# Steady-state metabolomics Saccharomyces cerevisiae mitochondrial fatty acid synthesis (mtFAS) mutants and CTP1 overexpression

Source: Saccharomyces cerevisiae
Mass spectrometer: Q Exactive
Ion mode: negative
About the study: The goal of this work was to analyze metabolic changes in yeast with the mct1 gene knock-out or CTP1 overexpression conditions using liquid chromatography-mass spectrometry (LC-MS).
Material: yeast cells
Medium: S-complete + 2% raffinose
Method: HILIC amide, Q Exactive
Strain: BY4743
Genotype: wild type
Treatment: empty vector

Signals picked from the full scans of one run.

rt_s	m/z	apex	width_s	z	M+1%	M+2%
300	159.031	5.9e6	2	-	-	-
300	136.892	5.8e6	1	-	-	-
300	211.074	5.8e6	2	-	-	-
300	120.021	5.7e6	2	-	-	-
300	169.052	5.7e6	2	-	-	-
300	170.047	5.6e6	2	-	-	-
300	205.073	5.6e6	2	-	-	-
300	252.100	5.1e6	2	1	12	15
300	82.030	4.5e6	2	-	-	-
300	107.038	4.4e6	2	-	-	-
300	117.021	4.3e6	2	-	-	-
300	200.058	4.1e6	2	-	-	-
300	223.074	4.0e6	1	-	-	-
300	238.085	3.1e6	1	-	-	-
300	141.021	3.7e6	1	-	-	-
300	136.052	8.3e6	2	-	-	-
301	528.286	1.6e7	7	-	-	-
301	114.056	1.1e7	12	-	-	-
301	580.362	3.0e6	3	-	-	-
301	155.037	1.1e7	2	-	-	-
301	158.047	8.7e6	2	-	-	-
301	182.047	8.7e6	2	-	-	-
301	147.031	8.3e6	2	-	-	-
301	170.047	7.2e6	2	-	-	-
301	117.021	5.9e6	3	-	-	-
301	141.021	5.2e6	2	-	-	-
301	238.085	4.4e6	1	-	-	-
301	146.047	3.1e6	2	-	-	-
301	144.021	2.9e6	2	-	-	-
302	119.025	7.8e6	3	-	-	-
302	106.038	6.7e6	2	-	-	-
302	106.045	6.6e6	2	-	-	-
302	108.021	5.2e6	3	-	-	-
302	146.056	4.4e6	1	-	-	-
302	121.028	3.9e6	2	-	-	-
302	144.044	3.1e6	2	-	-	-
303	134.036	1.7e7	2	-	-	-
303	99.020	3.6e6	5	-	-	-
304	538.315	9.4e6	10	-	-	-
305	155.037	8.6e6	1	-	-	-
305	120.021	6.4e6	1	-	-	-
305	147.031	5.8e6	1	-	-	-
305	190.055	6.1e6	10	-	-	-
305	627.364	9.2e6	7	-	-	-
306	82.030	3.6e6	2	-	-	-
306	107.038	3.2e6	2	-	-	-
306	90.010	1.4e7	2	1	4	-
306	136.892	5.6e6	2	-	-	-
308	135.045	9.4e6	15	-	-	-
309	90.010	1.7e7	1	-	-	-
309	134.895	1.7e7	1	-	-	-
309	136.892	5.5e6	2	-	-	-
309	107.038	4.7e6	1	-	-	-
309	106.045	4.6e6	2	-	-	-
309	82.030	4.5e6	3	-	-	-
309	104.026	3.4e6	1	-	-	-
309	181.052	3.0e6	2	-	-	-
310	90.010	1.7e7	1	-	-	-
310	146.036	1.2e7	2	1	7	-
310	155.037	7.4e6	2	-	-	-
310	196.063	6.9e6	2	1	8	-
310	182.047	6.3e6	2	-	-	-
310	143.037	5.6e6	2	-	-	-
310	120.021	5.6e6	2	-	-	-
310	170.047	5.3e6	2	-	-	-
310	159.031	5.0e6	2	-	-	-
310	117.021	4.4e6	2	-	-	-
310	141.021	3.6e6	2	-	-	-
310	238.085	3.1e6	1	-	-	-
310	121.028	3.1e6	1	-	-	-
311	92.026	1.7e7	6	-	-	-
312	90.010	1.8e7	1	-	-	-
312	134.036	1.5e7	9	-	-	-
312	136.052	7.8e6	2	-	-	-
312	107.025	7.5e6	6	-	-	-
312	106.045	4.8e6	1	-	-	-
312	107.038	3.9e6	1	-	-	-
312	158.036	3.3e6	3	-	-	-
312	141.021	3.2e6	2	-	-	-
313	136.892	1.1e7	1	-	-	-
317	82.030	4.7e6	7	-	-	-
317	116.026	1.2e7	3	-	-	-
317	146.036	1.2e7	3	1	8	-
317	89.015	8.4e6	4	1	8	-
317	155.037	8.4e6	3	1	8	-
317	182.047	6.4e6	3	-	-	-
317	143.037	5.8e6	3	-	-	-
317	106.045	5.0e6	2	-	-	-
317	223.074	4.6e6	4	-	-	-
317	115.031	4.3e6	4	-	-	-
317	181.052	3.8e6	2	-	-	-
317	134.895	1.1e7	2	-	-	-
317	184.063	8.2e6	6	1	16	-
317	161.047	6.7e6	5	-	-	-
317	147.032	6.2e6	3	-	-	-
317	237.089	6.1e6	5	-	-	-
317	141.021	3.1e6	3	-	-	-
318	264.100	3.1e6	4	-	-	-
318	253.217	3.3e6	12	-	-	-
318	170.047	4.3e6	1	-	-	-
319	93.010	6.8e6	4	-	-	-
319	120.021	6.4e6	1	-	-	-
319	108.021	5.3e6	1	-	-	-
319	234.956	5.2e6	3	-	-	-
319	159.031	4.9e6	1	-	-	-
319	117.021	4.3e6	1	-	-	-
319	118.005	2.9e6	2	-	-	-
321	172.063	1.7e7	1	1	9	-
321	116.026	1.3e7	1	-	-	-
321	122.036	1.2e7	1	1	7	-
321	89.015	9.2e6	1	-	-	-
321	184.063	7.4e6	1	-	-	-
321	173.047	6.7e6	2	-	-	-
321	158.047	6.1e6	1	-	-	-
321	143.037	6.1e6	1	-	-	-
321	169.052	5.7e6	1	-	-	-
321	147.031	5.1e6	1	-	-	-
321	117.021	5.1e6	1	-	-	-
321	82.030	4.3e6	4	-	-	-
321	190.074	3.1e6	2	-	-	-
321	158.036	3.0e6	2	-	-	-
321	104.026	3.0e6	1	-	-	-
321	146.036	1.2e7	1	-	-	-
321	155.037	8.1e6	1	-	-	-
321	196.063	6.3e6	2	-	-	-
321	120.021	6.1e6	1	-	-	-
321	170.047	5.1e6	1	-	-	-
321	159.032	5.1e6	1	-	-	-
321	182.047	5.0e6	1	-	-	-
321	132.021	3.5e6	1	-	-	-
321	141.021	3.3e6	1	-	-	-
321	279.039	9.2e6	3	-	-	-
322	135.051	1.4e7	2	-	-	-
322	530.283	4.4e6	6	-	-	-
323	234.956	1.2e7	3	-	-	-
323	136.892	7.2e6	2	-	-	-
324	106.045	4.2e6	2	-	-	-
324	135.051	8.8e6	1	1	5	-
325	135.026	3.5e6	3	-	-	-
326	134.051	6.8e6	1	-	-	-
327	134.895	5.0e6	2	-	-	-
327	213.090	1.3e7	2	-	-	-
327	225.090	9.9e6	3	1	17	-
327	155.037	8.8e6	1	-	-	-
327	210.079	7.1e6	3	-	-	-
327	156.057	6.5e6	3	-	-	-
327	237.089	6.3e6	3	-	-	-
327	211.074	6.1e6	3	-	-	-
327	182.047	6.0e6	1	-	-	-
327	252.100	5.6e6	2	1	13	10
327	170.047	5.4e6	1	-	-	-
327	202.074	4.7e6	3	-	-	-
327	214.074	4.6e6	3	-	-	-
327	223.074	4.4e6	1	-	-	-
327	264.100	3.7e6	1	-	-	-
327	181.052	3.3e6	2	-	-	-
327	238.085	3.1e6	1	-	-	-
327	224.094	3.1e6	2	-	-	-
327	234.957	8.1e6	2	-	-	-
328	133.052	1.7e7	1	1	6	-
328	134.036	1.6e7	2	-	-	-
328	116.026	1.4e7	2	-	-	-
328	146.036	1.4e7	1	1	8	-
328	163.063	1.3e7	2	1	8	-
328	89.015	8.9e6	2	-	-	-
328	184.063	8.5e6	2	1	12	-
328	136.052	8.3e6	1	-	-	-
328	155.037	7.9e6	2	-	-	-
328	196.063	7.8e6	2	-	-	-
328	149.047	7.4e6	3	-	-	-
328	119.025	7.2e6	2	-	-	-
328	161.047	6.3e6	2	-	-	-
328	143.037	6.3e6	2	-	-	-
328	106.045	6.1e6	2	-	-	-
328	159.031	6.1e6	2	-	-	-
328	158.047	6.0e6	2	-	-	-
328	169.052	5.6e6	2	-	-	-
328	117.021	4.9e6	2	-	-	-
328	108.021	4.8e6	2	-	-	-
328	82.030	4.5e6	1	-	-	-
328	200.058	4.4e6	12	-	-	-
328	188.058	4.2e6	3	-	-	-
328	205.073	4.2e6	2	-	-	-
328	164.047	4.0e6	3	-	-	-
328	115.031	3.9e6	2	-	-	-
328	104.026	3.3e6	2	-	-	-
328	187.074	3.3e6	2	-	-	-
328	130.046	3.2e6	2	-	-	-
328	111.020	3.0e6	30	-	-	-
328	99.020	2.9e6	1	-	-	-
329	141.021	3.0e6	1	-	-	-
329	266.116	2.9e6	3	-	-	-
329	135.026	2.9e6	2	-	-	-
329	116.929	1.6e7	29	-	-	-
329	243.062	1.5e7	9	-	-	-
329	136.029	7.8e6	18	-	-	-
329	134.895	4.3e6	2	-	-	-
330	133.052	1.3e7	2	-	-	-
330	134.060	3.1e6	4	-	-	-
330	90.010	1.8e7	3	-	-	-
330	146.036	1.2e7	2	1	7	-
330	155.037	8.4e6	3	-	-	-
330	106.045	5.8e6	2	-	-	-
330	159.031	5.5e6	3	-	-	-
330	170.047	5.0e6	3	-	-	-
330	117.021	4.5e6	2	-	-	-
330	106.037	3.0e6	2	-	-	-
332	136.892	6.2e6	2	-	-	-
334	134.024	3.1e6	7	-	-	-
334	135.026	3.8e6	3	-	-	-
334	279.039	7.2e6	2	1	10	35
334	234.957	1.2e7	1	-	-	-
334	134.895	7.4e6	1	-	-	-
334	141.021	3.2e6	1	-	-	-
335	135.026	4.1e6	6	-	-	-
336	553.334	1.0e7	5	-	-	-
336	293.052	6.3e6	7	-	-	-
336	309.026	4.6e6	7	1	11	-
338	141.021	4.5e6	2	-	-	-
338	133.052	1.2e7	2	1	9	-
338	120.021	7.1e6	2	-	-	-
338	121.028	3.1e6	2	-	-	-
338	172.063	1.7e7	2	-	-	-
338	116.026	1.3e7	2	-	-	-
338	146.036	1.2e7	2	-	-	-
338	213.090	1.2e7	2	-	-	-
338	184.063	8.3e6	2	1	12	-
338	158.047	7.8e6	2	-	-	-
338	155.037	7.6e6	2	-	-	-
338	182.047	6.6e6	2	-	-	-
338	237.089	6.4e6	2	-	-	-
338	161.047	6.2e6	2	-	-	-
338	159.031	5.9e6	2	-	-	-
338	147.032	5.8e6	2	-	-	-
338	211.074	5.7e6	2	-	-	-
338	170.047	5.5e6	2	-	-	-
338	108.021	4.7e6	2	-	-	-
338	117.021	4.7e6	2	-	-	-
338	146.056	3.8e6	2	-	-	-
338	188.058	3.7e6	2	-	-	-
338	223.074	3.6e6	2	-	-	-
338	132.021	3.1e6	2	-	-	-
340	302.066	3.7e6	3	1	14	-
340	134.895	1.7e7	1	-	-	-
340	234.957	1.0e7	1	-	-	-
340	136.892	4.6e6	1	-	-	-
341	133.052	1.7e7	1	1	6	-
341	90.010	1.6e7	1	-	-	-
341	134.036	1.5e7	1	-	-	-
341	186.079	1.4e7	1	-	-	-
341	116.026	1.4e7	1	-	-	-
341	147.068	1.2e7	1	-	-	-
341	163.063	1.2e7	1	-	-	-
341	122.036	1.2e7	1	-	-	-
341	198.079	1.1e7	1	1	13	-
341	146.036	1.0e7	1	-	-	-
341	136.052	9.0e6	1	-	-	-
341	89.015	8.8e6	1	-	-	-
341	107.025	8.5e6	1	-	-	-
341	173.047	7.4e6	1	-	-	-
341	196.063	7.2e6	1	-	-	-
341	156.057	7.1e6	3	1	12	36
341	155.037	6.9e6	1	-	-	-
341	185.083	6.7e6	1	1	15	-
341	169.052	6.5e6	1	-	-	-
341	149.047	6.5e6	1	-	-	-
341	143.037	6.5e6	1	-	-	-
341	119.025	6.2e6	1	-	-	-
341	95.025	6.0e6	1	-	-	-
341	187.063	6.0e6	3	-	-	-
341	120.021	5.7e6	1	-	-	-
341	214.074	5.3e6	1	-	-	-
341	106.045	5.0e6	2	-	-	-
341	115.031	4.8e6	2	-	-	-
341	82.030	4.8e6	2	-	-	-
341	205.073	4.7e6	1	-	-	-
341	159.031	4.6e6	1	-	-	-
341	182.047	4.5e6	1	-	-	-
341	170.047	4.3e6	1	-	-	-
341	117.021	4.0e6	1	-	-	-
341	239.105	3.9e6	1	-	-	-
341	188.058	3.8e6	1	-	-	-
341	174.079	3.6e6	1	-	-	-
341	228.089	3.3e6	9	-	-	-
341	141.021	3.2e6	1	-	-	-
341	130.046	3.1e6	1	-	-	-
341	158.036	3.0e6	2	-	-	-
342	120.021	6.0e6	1	-	-	-
342	117.021	4.0e6	1	-	-	-
342	133.052	1.4e7	1	1	8	-
343	134.895	1.7e7	1	-	-	-
343	234.957	1.2e7	1	-	-	-
343	136.892	5.5e6	2	-	-	-
343	302.066	3.9e6	2	-	-	-
343	106.045	5.4e6	2	-	-	-
344	90.010	1.4e7	2	-	-	-
344	210.079	6.8e6	7	-	-	-
344	212.094	5.3e6	7	-	-	-
344	130.046	3.7e6	2	-	-	-
344	201.078	3.5e6	7	-	-	-
345	105.046	1.6e7	7	-	-	-
345	144.057	1.5e7	6	-	-	-
345	124.052	1.4e7	4	-	-	-
345	133.052	1.3e7	1	1	8	23
345	146.073	8.7e6	6	-	-	-
345	175.063	8.5e6	7	-	-	-
345	173.083	8.1e6	7	-	-	-
345	123.057	8.0e6	8	-	-	-
345	183.068	7.6e6	7	-	-	-
345	82.030	6.7e6	3	-	-	-
345	200.094	5.8e6	10	-	-	-
345	119.062	4.5e6	7	-	-	-
345	216.089	3.6e6	8	-	-	-
345	81.046	3.5e6	5	-	-	-
345	107.038	3.1e6	1	-	-	-
345	188.094	3.0e6	7	-	-	-
346	550.188	3.3e6	2	1	46	-
346	82.030	7.2e6	3	-	-	-
346	106.045	5.5e6	3	-	-	-
347	254.116	7.5e6	5	1	8	-
347	234.956	6.3e6	2	-	-	-
347	136.892	5.7e6	2	-	-	-
347	81.046	3.6e6	1	-	-	-
348	133.052	1.4e7	4	-	-	-
349	150.068	8.8e6	7	-	-	-
349	158.073	4.1e6	7	-	-	-
349	81.046	3.4e6	2	-	-	-
349	177.078	5.4e6	7	-	-	-
349	526.315	3.8e6	4	1	32	-
349	509.300	3.3e6	4	1	30	-
350	466.257	3.6e6	2	-	-	-
350	550.188	3.0e6	2	-	-	-
351	189.078	6.1e6	8	-	-	-
352	82.030	4.5e6	2	-	-	-
353	136.892	5.5e6	1	-	-	-
353	190.018	3.2e6	6	-	-	-
353	266.089	7.7e6	12	-	-	-
353	452.267	6.5e6	7	-	-	-
354	148.052	1.3e7	8	-	-	-
354	116.026	1.1e7	8	-	-	-
354	133.052	1.0e7	5	-	-	-
354	89.015	6.9e6	5	-	-	-
354	424.247	6.1e6	4	-	-	-
354	160.052	6.0e6	11	-	-	-
354	162.068	5.9e6	8	1	8	-
354	82.030	5.3e6	2	-	-	-
354	155.037	4.6e6	4	-	-	-
354	174.067	3.7e6	8	-	-	-
354	138.068	3.3e6	8	-	-	-
354	135.057	3.1e6	6	-	-	-
354	147.032	3.0e6	8	-	-	-
355	120.021	3.8e6	5	-	-	-
355	134.895	1.7e7	1	-	-	-
355	136.892	5.3e6	2	-	-	-
356	90.010	1.1e7	3	1	4	-
356	396.216	6.5e6	2	-	-	-
357	83.025	1.6e7	2	-	-	-
357	96.960	1.3e7	6	-	-	-
357	82.030	5.4e6	2	-	-	-
357	96.057	3.3e6	2	-	-	-
358	98.025	3.2e6	4	-	-	-
358	96.960	1.3e7	3	-	-	-
358	164.047	3.3e6	10	-	-	-
358	125.036	2.9e6	2	-	-	-
360	83.025	1.3e7	1	1	5	-
360	407.220	1.0e7	2	1	24	-
360	368.184	4.2e6	2	1	19	-
360	82.030	4.1e6	1	-	-	-
360	470.253	3.3e6	2	1	25	-
360	597.305	1.0e7	1	1	31	5
362	496.268	3.1e6	2	1	23	-
362	597.305	1.4e7	2	1	32	6
362	368.184	4.6e6	2	-	-	-
362	523.287	4.3e6	2	1	20	-
362	136.892	6.0e6	2	-	-	-
363	83.025	1.0e7	2	-	-	-
363	82.030	3.2e6	2	-	-	-
364	96.960	8.9e6	1	-	-	-
364	543.258	4.9e6	2	1	26	-
364	217.003	4.2e6	3	-	-	-
364	201.026	3.2e6	3	1	12	14
365	83.025	5.8e6	1	-	-	-
365	91.030	5.5e6	1	-	-	-
365	132.057	4.2e6	1	-	-	-
366	83.025	3.2e6	1	-	-	-
366	96.960	5.0e6	2	-	-	-
366	120.057	3.1e6	2	-	-	-
367	134.895	1.5e7	3	-	-	-
367	136.892	4.7e6	4	-	-	-
367	515.226	3.1e6	2	1	23	-
368	83.025	3.5e6	2	-	-	-
368	111.020	8.4e6	1	-	-	-
368	155.010	5.0e6	1	-	-	-
368	133.051	3.6e6	1	1	6	-
370	111.020	9.5e6	1	-	-	-
370	155.010	5.5e6	1	-	-	-
371	83.025	3.3e6	2	-	-	-
371	96.960	3.0e6	1	-	-	-
372	254.935	1.2e7	1	-	-	-
373	333.009	6.4e6	1	-	-	-
